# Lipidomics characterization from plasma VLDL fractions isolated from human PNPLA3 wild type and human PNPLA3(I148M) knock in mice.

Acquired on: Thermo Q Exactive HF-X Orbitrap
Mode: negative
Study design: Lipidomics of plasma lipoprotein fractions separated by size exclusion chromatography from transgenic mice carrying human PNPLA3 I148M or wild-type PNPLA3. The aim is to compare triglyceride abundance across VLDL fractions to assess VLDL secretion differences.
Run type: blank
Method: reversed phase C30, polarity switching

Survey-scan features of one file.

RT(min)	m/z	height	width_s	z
18.09	702.5886	1.2e5	12	-
18.09	278.1111	8.3e4	5	-
18.12	568.8927	2.0e5	30	-
18.12	623.5638	1.1e5	7	-
18.12	1305.9517	1.1e5	9	-
18.12	691.6981	8.7e4	10	-
18.12	244.1065	8.3e4	11	-
18.13	577.5575	1.2e5	6	-
18.13	295.0361	1.1e5	10	-
18.15	224.8518	2.2e5	16	-
18.15	314.9530	1.3e5	8	-
18.15	595.5289	1.1e5	11	-
18.15	362.9416	1.0e5	29	-
18.16	752.7227	1.2e5	16	-
18.16	396.8916	1.1e5	23	-
18.18	741.6522	1.7e5	6	-
18.18	414.1248	1.1e5	29	-
18.18	663.5872	1.1e5	7	-
18.18	262.9897	8.3e4	10	-
18.19	593.4584	1.4e5	16	-
18.19	513.4798	1.2e5	14	-
18.19	586.8382	1.1e5	24	-
18.21	224.8486	2.0e5	10	-
18.21	539.5297	1.4e5	26	-
18.21	624.8593	1.3e5	16	-
18.21	521.9150	1.0e5	16	-
18.21	508.8944	9.7e4	10	-
18.21	485.1618	9.1e4	5	-
18.22	248.7752	1.1e5	7	-
18.22	735.7244	1.1e5	12	-
18.22	250.9804	1.0e5	6	-
18.22	610.5668	1.0e5	7	-
18.22	525.5141	9.3e4	13	-
18.22	652.8280	8.8e4	8	-
18.23	306.9195	1.1e5	11	-
18.23	349.8752	1.0e5	20	-
18.23	371.9018	1.0e5	17	-
18.23	230.0416	1.0e5	7	-
18.23	279.0098	9.7e4	10	-
18.25	296.9822	1.4e5	20	-
